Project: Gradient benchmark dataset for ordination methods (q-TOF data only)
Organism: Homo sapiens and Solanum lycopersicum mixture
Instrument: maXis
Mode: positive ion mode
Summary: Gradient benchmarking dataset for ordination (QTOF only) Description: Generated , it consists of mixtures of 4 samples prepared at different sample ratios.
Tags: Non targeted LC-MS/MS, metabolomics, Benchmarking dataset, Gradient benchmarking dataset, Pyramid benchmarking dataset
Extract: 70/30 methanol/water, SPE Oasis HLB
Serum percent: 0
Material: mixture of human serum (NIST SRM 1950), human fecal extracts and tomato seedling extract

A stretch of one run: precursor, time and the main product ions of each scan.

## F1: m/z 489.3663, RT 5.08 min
107.0879 16
133.1014 12
145.1031 23
149.1339 19
159.1185 16
161.1328 19
163.1134 18
173.1343 18
175.1493 23
177.1653 34
185.1346 13
187.1499 42
189.1646 75
190.1687 12
201.1658 68
203.1792 23
205.1603 100
206.1639 13
219.1745 53
407.3315 55
408.3331 14
425.3391 24

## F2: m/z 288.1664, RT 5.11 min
95.0869 3
124.1129 3
135.0457 100
136.0490 13
137.0517 2
138.0920 36
139.0955 3
145.0599 2
152.1083 3
161.0634 3

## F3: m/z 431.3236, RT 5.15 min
133.1010 8
145.1036 13
147.1190 18
157.1031 11
159.1179 18
161.1330 18
171.1180 12
173.1334 18
175.1132 17
197.1337 9
213.1637 7
253.1959 60
254.2001 17
255.2079 21
271.2067 100
272.2087 19
273.2186 10
281.2254 11
289.2165 37
299.2356 15
395.2946 9
396.2974 8

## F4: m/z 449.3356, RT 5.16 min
130.0668 6
145.0541 6
145.1017 18
147.1190 13
159.1163 8
160.0776 32
161.0817 8
173.1352 16
185.1364 7
199.1472 8
229.1303 6
251.1716 6
253.1962 42
254.2007 7
269.1959 8
271.2069 100
272.2113 21
289.2189 50
290.2190 9
301.1546 6
395.2938 6
413.3044 11

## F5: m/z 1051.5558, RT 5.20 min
115.0398 13
127.0414 11
133.0503 11
145.0520 24
146.0492 4
155.0714 12
163.0607 41
223.0616 5
241.0718 9
259.0809 8
271.2104 19
289.2184 34
290.2225 6
295.1026 26
301.2535 6
325.1151 20
397.3091 8
415.3212 72
416.3244 25
433.3301 100
434.3370 31
595.3790 7

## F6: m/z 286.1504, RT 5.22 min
115.0549 20
135.0450 25
143.0511 22
144.0537 2
151.1008 2
159.0455 5
171.0456 20
172.0492 2
173.0616 8
201.0563 100
202.0601 13

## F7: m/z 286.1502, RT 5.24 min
115.0554 26
135.0454 28
136.0492 2
143.0508 26
144.0542 2
151.1005 3
159.0456 6
171.0461 24
172.0498 3
173.0613 9
201.0562 100
202.0601 12

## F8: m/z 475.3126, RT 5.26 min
95.0847 44
109.0854 31
109.1057 40
117.0516 33
123.0437 33
135.1234 27
145.1048 33
146.1020 28
149.0961 48
151.0807 34
159.1196 38
165.0940 76
187.1465 50
188.0944 27
189.1672 61
191.1411 34
201.1651 41
215.1862 30
255.2149 100
273.2227 88
297.1109 30
414.3427 63

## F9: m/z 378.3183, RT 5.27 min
95.0630 5
168.1087 4
208.1432 5
209.1278 27
210.1331 4
218.1281 8
219.1160 7
240.2703 6
275.1714 10
292.2017 34
293.1859 8
294.1860 10
302.1909 21
303.2003 5
303.2729 4
305.2959 100
306.3018 22
332.3068 24
333.3120 6
334.3223 11
376.2086 6
376.2582 43

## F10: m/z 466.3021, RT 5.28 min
104.0996 9
136.1196 7
137.1340 7
150.0481 8
151.0782 24
159.1211 10
161.0634 5
173.1389 7
175.1169 8
177.0672 5
179.1445 5
184.0735 100
185.0773 11
191.1073 7
227.0759 6
228.1844 4
250.2237 6
316.2422 5
343.2717 4
464.1284 5
466.2953 7

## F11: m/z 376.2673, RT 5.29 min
105.0726 6
125.0729 7
126.0564 8
147.1153 7
161.1329 5
191.1188 7
208.1454 16
209.1306 67
210.1178 8
218.1286 28
219.1147 10
274.1955 9
275.1759 30
276.1846 8
292.2024 90
293.1888 45
294.1933 8
302.1871 100
303.1890 14
305.2937 11
357.2809 16
358.2508 6

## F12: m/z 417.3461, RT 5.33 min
105.0704 35
109.1029 41
133.1011 33
135.1172 59
143.0865 38
145.1026 48
147.1180 49
149.1346 33
159.1186 64
161.1343 33
169.1021 44
171.1183 29
187.1475 50
209.1345 41
211.1493 100
213.1654 34
227.1801 32
251.1806 51
253.1958 37
255.2160 36
281.2276 35
381.3118 73

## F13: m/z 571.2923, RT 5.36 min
135.0428 8
148.1177 2
165.0896 4
171.0585 3
173.0614 2
179.1084 2
187.0818 3
188.0639 3
201.0550 80
202.0620 8
203.0647 3
258.1471 3
286.0779 2
286.1442 100
287.1508 18
288.1512 6
289.1569 2
331.2065 2
431.2452 3
471.2501 2
512.3583 2
569.3414 3

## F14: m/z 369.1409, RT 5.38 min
117.0344 14
136.0532 6
137.0602 7
145.0298 74
146.0338 9
149.0602 9
151.0758 5
161.0615 20
175.0763 3
177.0564 100
178.0597 9
193.0664 2
219.0645 6
221.0625 4
225.0922 9
253.0873 22
254.0906 4
285.1136 13
286.1158 3

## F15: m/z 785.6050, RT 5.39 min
135.1209 7
149.1349 4
161.1335 3
175.1528 2
181.1242 3
184.0733 3
207.1398 4
221.1542 7
243.2106 3
247.1682 5
249.1857 4
263.2062 3
321.2601 3
339.2686 22
340.2718 7
357.2797 100
358.2820 24
375.2911 6
391.1165 13
392.1216 3
415.2815 19
416.2880 7

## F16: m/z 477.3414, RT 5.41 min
85.0315 3
95.0894 3
115.0789 3
134.1066 3
135.1121 3
141.0673 100
142.0703 12
149.0967 9
151.0767 7
165.0567 3
165.0958 3
176.0891 3
253.1961 3
260.1590 3
347.1980 3
414.2463 3
417.2550 3
417.3133 18
418.3080 3
431.2431 11
475.3057 9
475.3408 6

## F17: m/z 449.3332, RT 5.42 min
109.0994 10
121.1025 13
145.1023 14
147.1189 20
151.0747 17
157.1018 8
159.1170 15
161.1341 82
162.1376 8
173.1370 8
177.0904 14
187.1523 11
191.1121 8
255.2113 60
256.2147 10
257.2245 7
273.2223 100
274.2267 16
305.2049 9
325.1574 7
431.3162 12
449.3273 7

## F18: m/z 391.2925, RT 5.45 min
107.0876 9
133.1026 12
145.1030 61
147.1180 17
149.1338 19
159.1174 14
161.1343 11
173.1345 8
185.1337 10
187.1504 10
199.1498 33
201.1658 21
213.1655 21
215.1816 26
227.1807 17
245.1558 11
309.2590 100
310.2620 23
319.2410 10
337.2535 21
355.2640 45
356.2667 11

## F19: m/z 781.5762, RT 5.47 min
145.1036 7
147.1165 2
215.1810 5
245.1584 5
259.1701 3
309.2588 88
310.2605 15
319.2451 3
327.2724 4
337.2544 27
338.2592 6
355.2642 100
356.2671 32
357.2733 4
373.2740 87
374.2777 26
375.2805 3
389.2290 2
391.2842 31
392.2887 11
393.2638 13
394.2655 4

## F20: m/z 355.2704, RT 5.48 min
91.0582 7
105.0694 8
119.0880 8
143.0854 8
145.1025 100
146.1110 9
147.1177 9
149.1309 19
157.1024 9
159.1148 13
161.1339 19
173.1347 8
185.1314 9
187.1502 9
199.1524 27
201.1670 12
213.1652 20
215.1818 9
227.1837 10
245.1505 8
309.2606 38
310.2699 10

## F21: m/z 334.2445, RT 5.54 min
86.0787 6
86.0966 44
87.0943 4
91.0513 5
93.0746 5
105.0674 5
107.0519 5
107.0883 4
112.0780 18
123.0466 100
124.0514 5
124.1131 4
132.0822 5
133.0669 5
137.0583 6
140.1087 6
150.0626 6
154.1294 8
175.1210 4
224.2050 9
227.0989 5

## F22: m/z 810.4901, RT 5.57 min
129.1029 5
149.1345 6
159.0261 4
178.0892 23
184.0735 5
189.1647 6
196.0986 33
201.1605 6
203.1802 4
205.1977 12
206.1987 5
235.1663 4
261.1883 6
285.2499 4
354.1188 100
355.1216 18
372.1329 34
373.1331 7
379.2857 4
439.3594 5
622.0187 5
810.4815 34

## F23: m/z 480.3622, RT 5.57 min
133.1027 13
144.0641 12
145.1025 21
149.0974 100
150.1015 15
175.1124 12
184.0764 12
189.1304 62
190.1322 15
201.1650 19
203.1478 25
204.0888 15
206.1049 65
213.1574 15
309.2550 29
310.2639 15
319.2465 13
324.2896 18
337.2557 16
355.2635 25
426.3196 16
462.3384 11

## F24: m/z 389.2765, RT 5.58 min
105.0714 12
119.0859 13
133.1028 16
145.1022 49
147.1180 100
148.1219 13
157.1020 12
159.1176 22
161.1328 14
171.1179 15
185.1327 14
197.1332 20
199.1488 35
211.1496 26
213.1649 38
243.1405 15
307.2425 32
325.2536 81
326.2563 17
335.2394 21
353.2489 28
371.2614 12

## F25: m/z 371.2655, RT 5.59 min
107.0869 16
119.0869 22
133.1020 27
143.0893 18
145.0315 16
145.1014 48
147.1187 100
148.1197 21
159.1189 32
161.1331 23
169.1029 13
173.1351 14
177.0540 23
197.1331 37
199.1505 61
211.1512 31
213.1638 49
223.1484 16
227.1776 15
307.2455 35
325.2551 67
326.2535 16

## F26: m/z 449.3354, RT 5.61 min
95.0859 10
107.0882 10
119.0864 9
121.1035 9
123.0809 9
135.1171 10
137.0602 19
145.1043 14
159.1170 11
161.1338 10
173.1349 9
175.1515 15
189.1662 30
190.1683 12
211.1487 15
281.2302 28
287.2028 20
299.2403 22
305.2119 100
306.2149 20
317.2487 37
413.3028 12

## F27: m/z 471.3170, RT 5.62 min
119.0874 34
121.1023 36
131.0839 34
133.1020 39
135.1135 39
143.0881 36
145.1058 69
159.1214 58
165.0935 100
175.1512 86
177.1664 55
184.0740 73
187.1487 33
189.1670 51
201.1631 89
205.1613 68
215.1847 35
227.1792 42
265.1477 86
283.1572 45
445.2336 50
469.2850 45

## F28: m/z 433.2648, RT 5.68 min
105.0699 16
107.0888 14
119.0866 81
135.0844 31
137.0603 28
145.1011 14
147.1162 30
161.1332 66
162.1387 19
199.1534 20
213.1661 21
253.1954 32
289.2157 45
290.2174 25
295.1544 14
319.1491 16
331.2256 100
332.2315 13
355.2270 29
373.2356 17
375.2556 19
381.3156 15

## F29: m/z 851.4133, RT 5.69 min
189.1625 6
201.1717 5
259.1040 5
268.2630 7
269.2634 5
273.1112 5
275.0894 5
280.2640 8
301.1557 5
433.2558 20
434.2546 11
435.2682 9
437.1138 6
437.1906 100
437.2852 20
438.2060 31
438.2581 6
459.3442 5
527.3056 5
566.2766 6
685.2604 5
851.4164 8

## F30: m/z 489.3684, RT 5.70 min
107.0893 13
119.0861 15
131.0847 14
133.1019 27
145.1062 13
147.1186 69
159.1199 16
161.1324 13
162.1146 70
165.0940 14
175.1491 17
177.1657 35
187.1504 61
189.1638 24
196.0618 20
201.1655 100
202.1685 22
203.1809 13
205.1592 82
213.1678 16
219.1768 24
407.3312 18

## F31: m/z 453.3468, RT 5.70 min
107.0868 25
119.0870 21
121.1032 13
133.1034 19
145.1042 23
149.1331 11
159.1216 12
161.1367 19
173.1331 34
175.1505 54
177.1658 51
187.1478 37
189.1656 24
199.1488 16
201.1662 85
202.1691 11
203.1781 17
205.1608 100
206.1646 12
213.1657 14
294.2445 49
407.3293 20

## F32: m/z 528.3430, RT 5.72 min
119.0873 22
133.1036 22
135.1180 26
147.1179 39
149.1340 25
159.1165 29
161.1345 35
187.1501 31
201.1675 38
211.1495 36
213.1662 22
215.1812 64
218.0829 39
229.1605 48
231.1758 25
236.0934 92
243.1751 21
321.2589 32
339.2681 92
340.2727 25
492.3104 100
493.3148 26

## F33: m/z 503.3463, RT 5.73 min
119.0883 10
147.1196 28
149.1329 12
161.1323 10
163.1524 10
173.1347 24
175.1499 21
177.1650 23
187.1504 19
189.1671 32
191.1461 26
191.1843 12
199.1522 9
201.1656 12
203.1813 100
204.1855 26
393.3127 11
411.3282 18
439.3190 16
440.3201 10
457.3289 19
501.3530 13

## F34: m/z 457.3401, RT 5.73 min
107.0864 23
119.0888 45
121.1049 24
123.1194 18
133.1037 27
135.1177 25
145.1017 35
147.1196 27
149.1341 31
159.1183 31
161.1326 39
173.1346 28
177.1639 27
185.1332 21
187.1510 100
188.1537 26
189.1670 67
191.1805 43
201.1664 75
203.1807 38
205.1588 37
247.1675 23

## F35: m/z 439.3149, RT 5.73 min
84.0502 3
95.0826 2
107.0875 4
121.1004 3
135.1162 4
145.0992 3
147.1183 4
157.1020 3
165.0947 2
185.1334 2
189.1619 6
219.1790 2
262.2554 2
280.2074 3
280.2645 100
281.2672 10
282.2707 2
297.2402 2
331.2176 2
379.2844 11
437.1945 10
437.2872 19

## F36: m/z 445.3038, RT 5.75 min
109.0664 16
121.0660 16
161.0978 14
165.1295 22
173.0977 25
181.1232 18
183.1206 14
183.1372 13
185.1343 15
227.1441 30
245.1550 18
265.1604 19
283.1700 18
301.1814 22
311.2008 18
313.2177 15
331.2265 23
391.2641 18
409.2744 52
410.2780 17
427.2846 100
428.2878 27

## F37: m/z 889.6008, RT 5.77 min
183.1387 3
227.1465 2
295.2064 5
301.1826 2
313.2194 4
331.2281 26
332.2316 7
409.2748 5
410.2799 2
427.2852 23
428.2900 5
445.2962 100
446.2992 28
447.3015 6

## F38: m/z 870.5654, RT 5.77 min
155.0118 2
216.0645 5
254.2490 6
285.2439 100
286.2464 12
331.2201 2
365.2061 7
408.2514 14
409.2585 5
426.2626 39
427.2649 9
437.1802 2
445.2925 9
446.2917 6

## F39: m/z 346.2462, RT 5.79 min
93.0717 5
107.0864 4
109.0659 6
123.0449 100
124.0402 7
131.0497 6
145.0613 9
149.0593 6
161.0627 4
163.0758 12
171.0819 5
173.0646 4
175.1178 5
177.0932 5
185.0918 4
185.1360 4
185.1752 3
187.1124 4
199.1200 4
203.1007 3
244.1201 4
245.1570 4

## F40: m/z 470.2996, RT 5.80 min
95.0870 17
117.0534 12
136.0635 12
137.0634 10
151.0848 11
155.0132 23
159.1211 12
163.1549 10
173.1356 14
175.1512 12
177.1652 69
184.0737 100
185.1298 11
187.1510 32
189.1639 31
196.0619 20
197.0209 14
201.1652 16
219.1387 11
233.1574 19
308.2577 44
309.2621 19

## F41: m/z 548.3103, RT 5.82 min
104.0590 8
135.1107 6
145.1018 8
197.1309 8
215.1483 9
233.0936 10
255.1492 12
300.1775 9
301.1475 8
362.1657 9
413.2711 7
420.1338 8
444.2922 7
506.3185 7
512.2824 29
513.2801 8
530.2898 100
531.2897 50
532.2922 11
546.2904 8
546.3440 11
546.3943 9

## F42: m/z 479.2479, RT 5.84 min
104.1095 7
121.1018 6
135.1182 10
149.0980 29
151.0759 10
164.0830 7
165.0533 6
165.0916 100
166.0948 10
175.1109 7
176.9932 6
189.1292 23
195.0064 13
196.1141 11
264.1747 12
285.2424 16
322.2749 26
336.1660 13
337.1686 6
460.3622 10
477.3213 7
479.2415 6

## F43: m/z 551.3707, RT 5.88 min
124.0758 2
126.0917 2
136.1129 64
137.1167 7
180.1038 100
181.1049 9
252.1609 5
259.1814 32
260.1848 7
300.1830 3
301.1913 8
305.1818 3
426.2786 8
427.2720 4

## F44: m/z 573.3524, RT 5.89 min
91.0574 6
96.0831 11
137.0640 8
146.0584 20
148.0735 25
202.0852 100
269.1694 8
276.1445 5
281.1706 10
283.1809 11
286.1483 7
313.1399 6
315.1702 73
316.1730 18
323.1763 8
327.1669 10
328.1706 6
329.1814 5
351.1677 6
448.2674 6
538.2727 8
571.3455 7

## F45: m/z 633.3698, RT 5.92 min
85.0307 84
105.0733 50
119.0860 41
122.0275 48
130.0858 89
131.0879 64
133.1006 34
144.1039 52
148.0989 53
155.0825 39
157.1000 26
159.1173 56
164.0368 31
173.1331 39
183.0704 51
185.1313 27
191.1102 25
274.1154 85
411.2543 100
456.3107 36
457.3110 26
472.3564 34

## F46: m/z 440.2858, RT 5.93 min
107.0870 4
109.1023 4
111.1178 4
121.1042 6
123.1196 4
133.1026 5
137.1357 9
149.0953 5
151.1476 3
163.1485 4
174.1368 3
175.1524 3
187.1521 3
201.1667 7
243.2328 15
258.2305 3
268.2655 4
299.2590 100
300.2613 19
319.1963 5
437.2912 14
438.2909 9

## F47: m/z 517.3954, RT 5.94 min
107.0744 11
141.0699 12
175.0040 10
201.1698 10
202.0202 16
252.2696 76
264.2699 100
431.2509 10
449.2590 29
450.2584 13
451.2593 10
460.2160 10
472.2929 12
487.3753 87
488.3819 35
491.2999 11
514.3577 16
515.3679 92

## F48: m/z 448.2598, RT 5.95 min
86.0063 7
91.0558 12
93.0730 8
105.0712 7
107.0882 9
115.0587 7
116.0709 18
117.0718 13
119.0890 9
131.0173 15
131.0867 27
132.0132 100
133.1033 10
146.0288 15
147.1213 11
159.1192 11
160.0448 8
192.0307 12
342.2262 7
388.2287 25
389.2332 9
402.2510 19

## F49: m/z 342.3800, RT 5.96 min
116.0724 2
120.0836 2
163.0361 2
165.0505 2
184.2063 9
186.2234 12
187.2251 4
200.2036 2
202.2192 8
203.2220 2
242.0777 2
285.1425 2
342.3749 100

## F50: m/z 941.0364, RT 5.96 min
129.1063 11
156.0776 3
181.0982 5
187.1098 100
188.1149 5
209.0934 8
210.0951 4
242.1924 4
259.0952 3
298.1420 11
300.1497 3
316.1527 6
428.2477 3
472.2023 3
481.2739 3
499.2884 3
649.3389 3
717.3936 3
720.3635 4
785.4524 3
846.4446 3
849.3975 3

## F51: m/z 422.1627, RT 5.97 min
201.0839 4
215.0977 2
241.1027 2
242.1101 7
243.1156 2
254.1118 2
255.1182 3
256.1252 12
257.1321 4
270.1412 100
271.1447 20
282.1430 4
284.1569 24
285.1607 5
328.1493 3
342.1615 8
343.1677 2
344.1766 10
345.1812 3

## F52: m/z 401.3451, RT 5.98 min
95.0865 9
97.0782 7
115.0878 100
115.9645 23
116.0711 62
117.9621 7
133.9754 20
135.1157 12
141.0679 9
150.9732 7
151.9834 12
207.9613 9
269.9421 7
319.3045 8
320.3007 8
321.3025 7
323.3156 8
339.2254 8
365.3083 8
366.3004 12
384.3235 8
401.3416 8

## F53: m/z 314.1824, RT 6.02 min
86.0971 3
103.0536 25
112.0756 3
130.0627 3
131.0494 100
132.0548 11
135.0462 7
138.0931 15
153.1084 6
161.0630 18
170.0962 4
187.0770 11
189.0862 3
218.8828 3
226.1175 5
229.0928 3

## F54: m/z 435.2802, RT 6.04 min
119.0866 12
123.1189 9
135.1156 16
147.0478 25
161.1054 10
161.1352 10
187.1578 8
189.1620 9
201.1632 12
215.1792 15
235.2061 9
273.2232 9
295.1512 56
321.1689 11
333.2392 100
334.2407 22
357.2412 30
375.2502 36
376.2526 9
413.2397 13
431.2505 21
432.2494 9

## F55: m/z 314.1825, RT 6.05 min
103.0558 39
131.0506 100
132.0544 10
135.0471 5
138.0935 25
139.0989 3
157.0620 2
161.0626 19
162.0649 4
169.0631 2
187.0799 3
201.0896 3

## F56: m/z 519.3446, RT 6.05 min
95.0873 9
104.1064 9
141.0673 94
142.0724 15
184.0061 16
184.0746 36
252.2676 48
253.2778 17
264.2716 100
265.2748 24
282.2789 15
417.3024 14
431.2424 31
449.2568 68
450.2578 21
459.3248 10
467.2650 17
468.2617 9
487.3860 8
517.3312 28
517.3819 46
519.3391 49

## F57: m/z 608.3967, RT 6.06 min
171.1275 10
175.1506 5
177.1691 7
195.1370 10
199.1220 9
201.1655 8
221.1533 12
261.1826 7
273.1490 15
275.2009 6
286.1520 27
287.1494 8
335.1266 10
357.2819 100
358.2858 38
413.2424 10
431.2516 29
449.2581 52
450.2505 6
451.2542 7
467.2780 19
468.2722 12

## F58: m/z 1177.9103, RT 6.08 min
339.2691 6
357.2795 100
358.2829 25
359.2863 3
375.2902 16
376.2938 4
767.5855 2
785.5953 11
786.5984 5

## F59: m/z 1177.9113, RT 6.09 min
339.2693 6
357.2793 100
358.2828 25
359.2859 3
375.2900 15
376.2932 3
785.5928 8
786.5958 4

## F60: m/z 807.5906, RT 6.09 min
357.2806 6
358.2820 3
413.2664 3
415.2825 100
416.2863 25
417.2897 4
433.2931 11
434.2964 3

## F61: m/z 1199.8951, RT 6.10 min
415.2827 100
416.2862 25
417.2890 3
433.2933 10
434.2968 3
807.5755 11
808.5782 5

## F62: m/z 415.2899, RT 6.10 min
107.0862 16
119.0863 26
121.1018 21
133.1010 18
135.1198 45
149.1361 17
161.1367 22
173.1347 17
175.1484 21
189.1644 26
195.1419 15
201.1663 18
209.1562 14
215.1817 21
221.1552 26
229.1978 17
247.1695 32
275.2037 14
357.2810 100
358.2874 14
413.2386 23
413.2656 40

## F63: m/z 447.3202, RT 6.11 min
131.0848 16
133.1022 33
145.1017 20
147.1177 18
159.1179 18
171.1169 16
173.1328 38
185.1338 22
187.1494 46
197.1340 14
199.1496 16
239.1823 16
241.1954 15
279.2124 22
297.2231 39
315.2327 100
316.2391 25
333.2431 15
411.2903 70
412.2952 20
429.3019 70
430.3072 18
